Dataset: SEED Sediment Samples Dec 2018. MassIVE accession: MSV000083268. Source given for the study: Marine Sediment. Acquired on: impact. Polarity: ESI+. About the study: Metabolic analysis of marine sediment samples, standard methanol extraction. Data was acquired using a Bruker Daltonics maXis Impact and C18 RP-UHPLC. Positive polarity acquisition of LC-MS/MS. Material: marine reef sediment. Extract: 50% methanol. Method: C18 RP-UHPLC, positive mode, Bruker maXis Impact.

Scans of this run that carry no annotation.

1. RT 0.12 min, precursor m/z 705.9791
ProductMz	intensity (%)
644.0110	100
705.9794	34
602.0209	22
645.0126	17
84.9601	8
685.9696	6
622.0248	5
646.0198	5

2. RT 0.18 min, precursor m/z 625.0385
ProductMz	intensity (%)
622.0286	100
623.0322	18
540.0062	11
477.9897	4
558.0172	4
475.9951	2
393.9710	2
455.9873	2

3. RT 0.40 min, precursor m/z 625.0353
ProductMz	intensity (%)
622.0286	100
623.0317	18
540.0066	11
477.9896	4
558.0162	4
393.9704	3
475.9942	2
455.9879	2

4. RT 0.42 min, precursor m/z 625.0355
ProductMz	intensity (%)
622.0287	100
623.0316	18
540.0059	12
477.9893	5
558.0169	4
393.9707	3
475.9944	3
455.9877	2

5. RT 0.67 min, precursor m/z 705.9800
ProductMz	intensity (%)
644.0112	100
705.9807	22
645.0147	18
602.0215	11
622.0273	4
84.9606	4

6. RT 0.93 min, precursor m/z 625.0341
ProductMz	intensity (%)
622.0290	100
623.0312	18
540.0060	11
477.9897	4
558.0173	4
475.9940	2
393.9702	2
455.9866	2

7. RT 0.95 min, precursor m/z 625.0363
ProductMz	intensity (%)
622.0289	100
623.0322	18
540.0063	11
477.9889	4
558.0175	4
475.9925	3
393.9699	2
455.9876	2

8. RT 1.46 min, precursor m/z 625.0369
ProductMz	intensity (%)
622.0287	100
623.0313	18
540.0058	13
477.9893	5
558.0172	4
475.9937	3
455.9865	3
393.9710	2

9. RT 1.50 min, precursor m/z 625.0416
ProductMz	intensity (%)
622.0287	100
623.0312	18
540.0062	11
477.9881	4
558.0164	4
475.9944	2
393.9708	2
455.9872	2

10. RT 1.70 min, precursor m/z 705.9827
ProductMz	intensity (%)
644.0098	100
705.9813	30
602.0258	20
645.0137	10
685.9775	5
582.0082	4

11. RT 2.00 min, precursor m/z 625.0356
ProductMz	intensity (%)
622.0289	100
623.0322	18
540.0058	11
477.9890	4
558.0176	4
475.9930	3
393.9716	2
455.9876	2

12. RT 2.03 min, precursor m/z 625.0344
ProductMz	intensity (%)
622.0289	100
623.0317	18
540.0065	11
477.9897	4
558.0177	3
475.9944	2
393.9709	2
455.9872	2

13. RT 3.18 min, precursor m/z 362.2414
ProductMz	intensity (%)
362.2413	100

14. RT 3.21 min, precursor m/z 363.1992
ProductMz	intensity (%)
363.1988	100
362.2412	79
363.2439	17

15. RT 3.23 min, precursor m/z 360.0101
ProductMz	intensity (%)
357.2199	100
182.1546	54
322.2453	40

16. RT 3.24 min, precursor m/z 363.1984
ProductMz	intensity (%)
363.1974	100
337.2000	14

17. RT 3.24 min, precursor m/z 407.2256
ProductMz	intensity (%)
405.2102	100
407.2256	66

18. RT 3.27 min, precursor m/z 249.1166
ProductMz	intensity (%)
189.0433	100
233.0689	85
145.0175	75
163.0276	74
207.0539	64
161.0639	59
227.1044	42
139.0522	40
100.9909	33
183.0776	28

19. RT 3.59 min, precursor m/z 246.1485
ProductMz	intensity (%)
237.1432	100
228.1380	57
246.1487	43
219.1328	16
174.1028	10
201.1265	9
210.1311	9
224.1411	8
183.1082	8
166.0172	7

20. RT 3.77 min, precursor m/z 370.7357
ProductMz	intensity (%)
133.0851	100
89.0600	98
177.1105	21
288.9852	12
102.0687	10
80.0549	8
307.9897	8

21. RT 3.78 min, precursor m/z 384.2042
ProductMz	intensity (%)
384.2058	100
89.0590	20
381.7007	10
133.0851	8
208.0492	7
381.1960	7

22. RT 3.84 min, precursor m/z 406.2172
ProductMz	intensity (%)
406.2166	100
89.0603	14
133.0874	7
177.1130	6
233.0716	6
144.0752	4
403.2143	3
403.7126	3
251.0787	3
277.0963	3

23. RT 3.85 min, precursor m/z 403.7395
ProductMz	intensity (%)
89.0597	100
233.0669	82
251.0811	75
177.1145	63
95.0847	49

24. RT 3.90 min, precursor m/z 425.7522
ProductMz	intensity (%)
89.0587	100
133.0854	91
196.0901	42
233.0709	42
240.1117	42
403.2039	40
177.1075	28
218.1036	26

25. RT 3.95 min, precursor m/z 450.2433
ProductMz	intensity (%)
450.2433	100
447.2346	9
89.0604	6
133.0869	5
177.1115	4
447.7389	3
144.0765	3
233.0675	3
174.0710	2
189.0435	2

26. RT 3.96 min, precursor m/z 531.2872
ProductMz	intensity (%)
531.2875	100
528.2789	8
528.7808	5
529.2821	4
133.0851	3
437.2318	2
481.2612	2
393.2120	2
349.1871	2
89.0603	1

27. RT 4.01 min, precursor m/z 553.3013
ProductMz	intensity (%)
553.3009	100
550.2941	5
550.7946	5
133.0879	3
551.2974	3
393.2095	2
349.1843	2
89.0596	2
437.2368	2
493.2617	2

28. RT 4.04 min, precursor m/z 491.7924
ProductMz	intensity (%)
133.0849	100
89.0611	81
177.1117	61
144.0747	33
265.0808	29
469.2490	26
233.0728	23
90.0640	22
277.0976	18
240.1125	17

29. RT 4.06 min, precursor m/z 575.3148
ProductMz	intensity (%)
575.3144	100
572.3069	10
572.8082	5
89.0585	3
133.0860	3
525.2872	3
481.2626	3
305.1548	3
573.3111	2
482.2663	2

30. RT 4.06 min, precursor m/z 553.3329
ProductMz	intensity (%)
516.2816	100
516.7839	52
89.0609	29
133.0852	23
517.2851	17
145.0889	7
517.7840	6
101.0589	5
99.0432	5

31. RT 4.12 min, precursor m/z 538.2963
ProductMz	intensity (%)
538.2957	100
133.0853	5
89.0603	4
144.0755	2
535.7864	2
535.2908	1
166.0902	1
177.1126	1
536.2906	1
525.2795	1

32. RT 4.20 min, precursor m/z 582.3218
ProductMz	intensity (%)
582.3216	100
133.0864	3
166.0893	2
193.0492	2
177.1099	2
89.0603	2
579.8138	2
558.0157	2
144.0775	1
580.3096	1

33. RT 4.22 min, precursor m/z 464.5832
ProductMz	intensity (%)
462.9142	100
233.0714	67
437.2403	62
277.0921	42
449.2350	41
89.0594	40
361.1863	38
405.2056	33
133.0848	32
177.1112	26

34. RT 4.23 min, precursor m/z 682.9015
ProductMz	intensity (%)
133.0852	100
89.0603	41
177.1114	39
145.0842	15
221.1371	14
87.0450	13
131.0704	10
101.0603	9
175.0999	8
569.3126	7

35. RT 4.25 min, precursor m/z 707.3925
ProductMz	intensity (%)
707.3927	100
704.3837	3
704.8846	3
133.0860	3
613.3422	2
525.2872	2
481.2610	2
89.0602	2
569.3145	2
177.1124	1

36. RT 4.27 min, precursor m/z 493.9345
ProductMz	intensity (%)
493.9331	100
491.9272	26
492.2624	20
89.0600	10
133.0852	9
481.2630	7
437.2355	7
233.0667	5
449.2399	5
277.0947	5

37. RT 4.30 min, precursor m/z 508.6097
ProductMz	intensity (%)
508.6081	100
506.9387	25
506.6043	24
133.0872	10
89.0603	8
233.0706	7
449.2336	6
481.2624	5
177.1133	5
437.2354	4

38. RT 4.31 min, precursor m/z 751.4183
ProductMz	intensity (%)
751.4200	100
133.0868	8
748.9115	5
748.4070	4
89.0603	3
177.1117	3
613.3391	3
569.3165	3
144.0758	2
393.2130	2

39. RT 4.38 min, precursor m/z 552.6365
ProductMz	intensity (%)
552.6359	100
550.6288	18
550.9659	10
133.0852	7
89.0594	6
481.2630	6
144.0757	4
437.2340	4
482.2714	3
177.1123	3

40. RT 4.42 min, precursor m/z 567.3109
ProductMz	intensity (%)
567.3099	100
565.3056	15
565.6392	10
133.0851	9
525.2929	5
537.2941	4
166.0893	4
210.1472	4
144.0775	4
449.2380	3

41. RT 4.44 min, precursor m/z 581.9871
ProductMz	intensity (%)
581.9843	100
579.9807	24
580.3160	12
133.0852	11
89.0594	10
177.1116	10
569.3179	9
558.0175	8
437.2376	6
525.2869	6

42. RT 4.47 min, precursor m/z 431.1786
ProductMz	intensity (%)
431.1781	100
124.9373	14
287.0633	13
185.1148	4
288.0672	1
425.1608	1

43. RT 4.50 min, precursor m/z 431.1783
ProductMz	intensity (%)
431.1783	100
124.9372	16
287.0634	14
185.1145	5
288.0681	1
142.9471	1

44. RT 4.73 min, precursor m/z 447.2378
ProductMz	intensity (%)
447.2379	100
215.1266	19
125.0967	8
197.1199	7
445.2201	7
229.1226	7
171.1004	7

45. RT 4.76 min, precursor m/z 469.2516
ProductMz	intensity (%)
469.2523	100
215.1247	27
216.1304	6
259.1509	6
89.0610	5

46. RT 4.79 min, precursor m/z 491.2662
ProductMz	intensity (%)
491.2641	100
265.0780	16
215.1309	14
197.1159	11
251.1399	6
188.1040	6
125.0934	6

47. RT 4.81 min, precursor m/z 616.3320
ProductMz	intensity (%)
540.0069	100
477.9910	47
558.0151	33
475.9944	32
455.9868	28
413.9715	22
393.9744	19
616.3412	16
351.9602	11
215.1271	11

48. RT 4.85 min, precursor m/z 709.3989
ProductMz	intensity (%)
709.3972	100
707.3813	4
229.1430	3

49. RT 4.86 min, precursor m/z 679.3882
ProductMz	intensity (%)
679.3880	100
545.1583	6
533.1657	5
215.1263	5
489.2036	5
677.3951	4
527.1548	4
199.1308	3
585.1014	3

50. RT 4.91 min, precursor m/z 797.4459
ProductMz	intensity (%)
797.4520	100

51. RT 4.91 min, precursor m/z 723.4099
ProductMz	intensity (%)
723.4097	100
199.1302	12
215.1281	11
133.0855	6
80.9487	6

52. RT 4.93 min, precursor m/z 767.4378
ProductMz	intensity (%)
767.4415	100
199.1316	8
215.1303	7
133.0869	4
259.1556	4

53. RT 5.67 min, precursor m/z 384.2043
ProductMz	intensity (%)
149.0232	100
148.0384	27
137.1328	24
166.0494	24
284.1646	20
121.0285	8
165.0649	7
81.0714	6
314.0706	5
283.1784	5

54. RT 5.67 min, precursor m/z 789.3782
ProductMz	intensity (%)
789.3837	100
401.2174	2

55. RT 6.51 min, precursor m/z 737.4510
ProductMz	intensity (%)
737.4463	100
307.2608	10
734.4356	6
177.1101	4
89.0568	4
262.9248	3

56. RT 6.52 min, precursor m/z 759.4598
ProductMz	intensity (%)
759.4599	100
307.2638	9
177.1133	3
133.0861	3
226.9500	3
140.0685	3
756.4538	2
308.2625	2
756.9578	2
693.4166	2

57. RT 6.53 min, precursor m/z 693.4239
ProductMz	intensity (%)
693.4200	100
690.4122	21
690.7416	14
690.0721	13
307.2619	13
691.0817	8
646.3835	5
133.0856	4
89.0583	3
675.3928	3

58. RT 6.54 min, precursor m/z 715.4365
ProductMz	intensity (%)
715.4330	100
307.2629	13
133.0875	5
308.2665	3
690.4089	3
89.0592	2
712.9247	2
712.4167	2
690.7466	2
646.0534	1

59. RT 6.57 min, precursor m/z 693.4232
ProductMz	intensity (%)
693.4200	100
690.4098	23
690.7426	17
307.2629	15
690.0735	14
133.0851	6
691.0811	6
646.0486	5
691.4114	4
177.1121	3

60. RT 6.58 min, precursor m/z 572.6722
ProductMz	intensity (%)
572.6727	100
307.2640	19
89.0612	11
569.3206	11
570.6623	10
90.9768	7
308.2626	7
261.1271	6
133.0892	6
529.3140	6
